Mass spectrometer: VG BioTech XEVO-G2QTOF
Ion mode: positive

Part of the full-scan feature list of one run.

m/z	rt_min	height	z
142.098	12.65	1.2e2	-
231.101	12.66	2.3e2	-
367.189	12.67	2.8e2	-
184.136	12.67	1.7e2	-
363.162	12.67	1.6e2	-
349.171	12.68	3.5e2	-
171.148	12.68	3.2e2	-
111.090	12.68	2.4e2	-
353.218	12.68	1.5e2	-
351.203	12.69	1.8e2	-
565.152	12.69	1.8e2	-
86.079	12.69	1.2e2	-
565.143	12.70	1.2e2	-
236.139	12.71	1.3e2	-
189.961	12.72	1.6e2	-
180.988	12.72	1.2e2	-
677.464	12.72	1.1e2	-
144.988	12.77	3.8e2	-
146.985	12.77	2.4e2	-
183.983	12.77	1.4e2	-
113.517	12.79	3.8e2	-
89.506	12.79	3.3e2	-
110.521	12.79	2.8e2	-
183.991	12.79	1.8e2	-
179.994	12.79	1.6e2	-
147.952	12.79	1.5e2	-
180.007	12.79	1.5e2	-
114.014	12.81	3.7e2	-
92.005	12.81	3.3e2	-
176.950	12.81	2.9e2	-
113.962	12.81	2.7e2	-
200.969	12.81	1.2e2	-
102.033	12.83	2.6e2	-
199.988	12.83	1.5e2	-
196.995	12.84	2.1e2	-
180.003	12.84	1.2e2	-
124.956	12.85	1.7e2	-
140.956	12.88	3.8e2	-
108.960	12.88	3.0e2	-
190.959	12.88	1.8e2	-
166.953	12.88	1.4e2	-
151.979	12.89	1.9e2	-
141.978	12.89	1.6e2	-
166.989	12.89	1.3e2	-
236.953	12.89	1.1e2	-
102.014	12.90	3.7e2	-
356.848	12.90	1.3e2	-
161.980	12.90	1.4e2	-
149.931	12.91	1.8e2	-
249.914	12.91	3.7e2	-
258.912	12.91	3.6e2	-
140.950	12.91	2.8e2	-
257.932	12.91	1.5e2	-
229.935	12.91	1.4e2	-
160.981	12.92	2.9e2	-
283.912	12.92	2.4e2	-
286.906	12.92	2.3e2	-
253.909	12.92	2.1e2	-
242.985	12.92	1.8e2	-
213.888	12.92	1.6e2	-
171.149	12.92	1.3e2	-
141.987	12.92	1.2e2	-
354.839	12.92	3.7e2	-
171.993	12.92	2.8e2	-
286.912	12.92	1.3e2	-
243.888	12.92	1.2e2	-
280.913	12.92	1.2e2	-
153.959	12.93	2.8e2	-
353.832	12.93	2.7e2	-
147.929	12.93	2.2e2	-
201.942	12.93	1.2e2	-
91.504	12.93	1.4e2	-
341.806	12.94	2.4e2	-
127.970	12.94	1.5e2	-
159.983	12.94	1.4e2	-
183.985	12.94	1.4e2	-
90.506	12.94	3.4e2	-
102.012	12.94	2.6e2	-
166.981	12.94	2.2e2	-
239.886	12.94	2.0e2	-
341.813	12.94	2.0e2	-
125.963	12.94	1.7e2	-
234.952	12.94	1.3e2	-
111.520	12.95	3.2e2	-
154.965	12.95	2.7e2	-
146.980	12.95	2.6e2	-
140.996	12.95	2.2e2	-
196.993	12.95	1.2e2	-
181.979	12.96	2.1e2	-
258.889	12.96	2.0e2	-
143.040	12.97	3.7e2	-
149.988	12.98	3.5e2	-
186.986	12.98	2.7e2	-
109.022	12.99	2.5e2	-
114.966	12.99	1.6e2	-
159.961	12.99	1.3e2	-
183.987	13.00	3.9e2	-
165.980	13.00	3.6e2	-
242.982	13.00	2.7e2	-
186.980	13.03	2.5e2	-
109.523	13.03	1.7e2	-
183.965	13.03	1.6e2	-
110.521	13.04	4.0e2	-
180.989	13.04	2.9e2	-
128.968	13.04	1.5e2	-
147.967	13.04	1.2e2	-
98.511	13.05	3.5e2	-
170.466	13.05	1.2e2	-
184.964	13.06	2.8e2	-
138.480	13.06	1.5e2	-
165.983	13.07	1.6e2	-
128.973	13.07	1.1e2	-
202.952	13.08	3.5e2	-
156.965	13.08	2.6e2	-
131.969	13.08	1.3e2	-
142.992	13.08	1.3e2	-
159.965	13.09	3.0e2	-
137.964	13.09	2.1e2	-
115.963	13.09	2.1e2	-
282.903	13.09	1.8e2	-
170.979	13.09	1.4e2	-
176.971	13.09	1.3e2	-
183.992	13.09	1.3e2	-
143.958	13.10	3.1e2	-
159.968	13.10	2.8e2	-
140.995	13.10	1.8e2	-
130.011	13.12	2.9e2	-
258.884	13.12	2.2e2	-
195.996	13.12	3.9e2	-
181.978	13.12	1.7e2	-
90.006	13.12	1.7e2	-
195.989	13.14	2.0e2	-
184.958	13.14	1.4e2	-
145.956	13.17	1.2e2	-
139.960	13.18	4.1e2	-
102.010	13.18	2.2e2	-
219.935	13.18	1.5e2	-
303.875	13.18	1.5e2	-
193.925	13.19	2.0e2	-
138.980	13.19	1.4e2	-
156.965	13.20	3.8e2	-
234.947	13.20	2.1e2	-
200.992	13.20	1.8e2	-
131.930	13.20	1.6e2	-
141.984	13.21	2.0e2	-
156.990	13.21	1.7e2	-
219.926	13.21	1.2e2	-
174.953	13.22	1.6e2	-
142.954	13.23	1.3e2	-
114.971	13.23	1.3e2	-
96.960	13.24	3.6e2	-
183.987	13.24	3.0e2	-
102.013	13.24	1.3e2	-
169.963	13.25	2.2e2	-
143.953	13.25	1.7e2	-
186.985	13.25	1.7e2	-
149.929	13.25	1.6e2	-
131.964	13.25	1.5e2	-
172.958	13.25	1.3e2	-
172.955	13.26	2.6e2	-
97.970	13.27	2.9e2	-
234.949	13.27	1.4e2	-
112.951	13.27	1.3e2	-
111.981	13.30	1.2e2	-
130.005	13.31	2.4e2	-
112.955	13.31	1.4e2	-
182.956	13.32	2.7e2	-
184.958	13.32	1.8e2	-
128.970	13.32	1.7e2	-
185.957	13.32	1.1e2	-
117.932	13.34	2.0e2	-
163.937	13.35	2.5e2	-
236.937	13.35	1.1e2	-
130.008	13.35	3.0e2	-
114.965	13.35	1.3e2	-
184.962	13.35	1.2e2	-
145.927	13.36	2.6e2	-
303.880	13.36	2.0e2	-
199.992	13.36	1.8e2	-
146.937	13.36	1.2e2	-
131.967	13.37	1.6e2	-
143.039	13.37	1.3e2	-
154.993	13.38	3.2e2	-
140.996	13.38	1.5e2	-
147.931	13.39	1.5e2	-
258.883	13.40	2.4e2	-
89.939	13.40	1.4e2	-
145.931	13.41	3.0e2	-
154.985	13.41	1.8e2	-
275.885	13.43	1.1e2	-
125.966	13.44	1.3e2	-
184.958	13.45	1.6e2	-
263.862	13.45	1.4e2	-
111.968	13.45	1.2e2	-
202.951	13.46	2.0e2	-
193.928	13.46	1.8e2	-
145.952	13.46	2.0e2	-
186.982	13.46	1.9e2	-
149.929	13.46	1.7e2	-
235.872	13.46	1.5e2	-
